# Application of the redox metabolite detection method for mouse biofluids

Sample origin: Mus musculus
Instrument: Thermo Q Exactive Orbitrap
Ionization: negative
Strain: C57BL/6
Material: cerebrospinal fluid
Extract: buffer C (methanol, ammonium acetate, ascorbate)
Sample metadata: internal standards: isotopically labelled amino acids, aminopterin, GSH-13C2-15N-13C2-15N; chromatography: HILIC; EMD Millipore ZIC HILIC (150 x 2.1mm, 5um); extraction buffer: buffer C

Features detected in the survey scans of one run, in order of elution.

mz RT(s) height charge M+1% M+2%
293.997 257 2.3e4 - - -
139.002 257 2.0e4 - - -
126.020 257 1.9e4 - - -
339.327 257 1.8e4 - - -
297.280 257 1.7e4 - - -
210.986 258 8.6e4 - - -
201.997 258 2.5e4 - - -
88.012 258 1.8e4 - - -
166.051 258 1.7e4 - - -
99.009 260 1.4e5 - - -
221.030 260 7.6e4 - - -
250.979 260 3.4e4 - - -
112.040 260 2.2e4 - - -
240.085 260 2.0e4 - - -
329.013 260 1.7e4 - - -
259.955 260 1.7e4 - - -
96.977 261 1.2e5 - - -
170.082 261 1.8e4 - - -
71.014 263 1.3e5 - - -
394.965 263 1.3e5 - - -
149.995 263 6.1e4 - - -
232.925 263 5.0e4 - - -
152.981 263 4.2e4 - - -
236.979 263 3.7e4 - - -
236.105 263 2.5e4 - - -
236.096 263 2.2e4 - - -
251.096 263 1.7e4 - - -
141.056 263 1.6e4 - - -
176.028 264 3.0e4 - - -
182.991 264 2.3e4 - - -
234.158 264 2.2e4 - - -
180.989 264 2.2e4 - - -
169.087 266 3.6e4 - - -
477.052 266 3.3e4 - - -
173.118 266 2.2e4 - - -
128.997 266 2.2e4 - - -
149.061 266 2.2e4 - - -
146.966 266 2.0e4 - - -
316.951 266 1.9e4 - - -
192.103 266 1.8e4 - - -
151.004 266 1.7e4 - - -
133.051 266 1.6e4 - - -
105.056 267 2.1e4 - - -
93.019 269 3.8e4 - - -
223.077 269 2.3e4 - - -
295.207 269 2.3e4 - - -
173.046 269 2.0e4 - - -
125.024 269 2.0e4 - - -
86.025 269 1.9e4 - - -
169.014 269 1.9e4 - - -
243.051 270 8.0e4 - - -
151.003 270 2.4e4 - - -
94.977 270 2.4e4 - - -
113.097 270 2.0e4 - - -
143.035 270 2.0e4 - - -
219.015 270 1.7e4 - - -
259.046 272 3.0e4 - - -
142.015 272 2.6e4 - - -
198.004 272 2.1e4 - - -
125.097 272 2.1e4 - - -
482.349 272 2.0e4 - - -
350.037 272 2.0e4 - - -
94.038 272 2.0e4 - - -
213.150 272 1.7e4 - - -
356.943 272 1.6e4 - - -
227.020 273 3.6e4 - - -
94.984 273 2.3e4 - - -
295.166 273 2.2e4 - - -
112.999 273 1.9e4 - - -
138.056 273 1.9e4 - - -
152.044 273 1.8e4 - - -
309.023 275 3.3e4 - - -
130.051 275 3.1e4 - - -
159.066 275 2.8e4 - - -
221.155 275 2.0e4 - - -
294.135 275 1.9e4 - - -
228.075 276 1.6e4 - - -
309.280 278 3.5e4 - - -
151.004 278 2.7e4 - - -
180.034 279 2.6e4 - - -
133.066 279 2.2e4 - - -
139.077 279 2.1e4 - - -
260.929 281 2.1e4 - - -
216.015 281 2.5e4 - - -
223.134 281 2.2e4 - - -
153.092 281 2.0e4 - - -
96.009 282 2.3e4 - - -
112.988 282 1.7e4 - - -
188.093 282 1.7e4 - - -
112.052 284 7.2e4 - - -
198.004 284 2.3e4 - - -
283.256 285 3.2e4 - - -
94.993 285 2.8e4 - - -
96.970 285 2.5e4 - - -
163.077 285 2.2e4 - - -
143.035 285 2.1e4 - - -
166.018 287 3.8e4 - - -
77.970 287 2.3e4 - - -
142.051 287 1.8e4 - - -
249.171 287 1.8e4 - - -
240.059 287 1.8e4 - - -
181.051 288 9.9e4 - - -
138.942 288 2.0e4 - - -
197.155 288 1.8e4 - - -
282.911 288 1.7e4 - - -
212.075 288 1.7e4 - - -
360.888 290 2.6e4 - - -
169.087 290 4.5e4 - - -
219.051 291 3.1e4 - - -
146.966 291 2.6e4 - - -
111.045 291 2.4e4 - - -
197.958 291 2.3e4 - - -
212.002 291 2.2e4 - - -
112.023 291 2.0e4 - - -
165.075 291 1.8e4 - - -
306.058 293 4.4e4 - - -
128.997 293 2.2e4 - - -
131.024 293 2.0e4 - - -
371.009 293 1.7e4 - - -
216.015 293 1.7e4 - - -
243.062 294 6.8e4 - - -
173.096 294 5.6e4 - - -
280.903 294 2.9e4 - - -
194.940 294 2.0e4 - - -
265.044 296 5.3e4 - - -
156.075 296 2.5e4 - - -
94.984 296 2.1e4 - - -
88.988 296 1.7e4 - - -
164.072 297 1.4e5 - - -
96.977 297 1.2e5 - - -
305.037 297 2.6e4 - - -
113.097 297 2.0e4 - - -
103.004 297 1.8e4 - - -
145.087 297 1.7e4 - - -
247.170 297 1.7e4 - - -
112.040 299 1.8e4 - - -
320.896 300 4.4e4 - - -
245.078 300 3.3e4 - - -
199.098 302 3.1e4 - - -
142.015 302 2.3e4 - - -
165.997 302 1.9e4 - - -
313.079 302 1.7e4 - - -
220.936 303 4.0e4 - - -
144.976 303 2.5e4 - - -
244.985 303 2.3e4 - - -
191.108 303 2.3e4 - - -
127.040 303 2.3e4 - - -
163.077 303 2.0e4 - - -
297.917 303 1.9e4 - - -
334.897 305 2.8e4 - - -
160.062 305 2.8e4 - - -
166.023 305 2.4e4 - - -
159.103 305 1.9e4 - - -
74.025 305 1.7e4 - - -
252.994 306 2.9e4 - - -
132.930 306 2.2e4 - - -
167.038 308 2.9e4 - - -
350.110 308 2.7e4 - - -
187.061 308 2.1e4 - - -
292.192 308 2.0e4 - - -
253.145 308 1.8e4 - - -
310.878 308 1.8e4 - - -
269.212 310 2.9e4 - - -
238.128 310 2.7e4 - - -
153.092 310 2.5e4 - - -
201.113 310 2.1e4 - - -
103.040 311 1.1e5 - - -
89.027 311 6.8e4 - - -
89.027 311 5.2e4 - - -
156.943 311 2.9e4 - - -
112.012 311 2.4e4 - - -
213.015 311 2.1e4 - - -
112.040 311 2.1e4 - - -
373.022 311 1.7e4 - - -
245.030 313 7.7e4 - - -
294.904 313 4.7e4 - - -
157.013 313 4.1e4 - - -
208.986 313 3.3e4 - - -
194.940 313 2.6e4 - - -
293.997 313 2.6e4 - - -
312.914 313 2.1e4 - - -
170.082 313 1.9e4 - - -
145.087 313 1.9e4 - - -
227.129 313 1.8e4 - - -
219.940 313 1.8e4 - - -
123.009 313 1.7e4 - - -
220.147 314 4.3e4 - - -
244.906 314 3.3e4 - - -
221.182 316 2.8e4 - - -
400.869 316 1.9e4 - - -
89.002 316 1.8e4 - - -
126.092 316 1.7e4 - - -
213.150 316 1.7e4 - - -
228.932 317 1.2e5 - - -
103.040 317 1.1e5 - - -
91.029 317 8.7e4 - - -
91.040 317 3.4e4 - - -
232.925 319 3.6e4 - - -
93.019 319 3.1e4 - - -
353.201 319 3.0e4 - - -
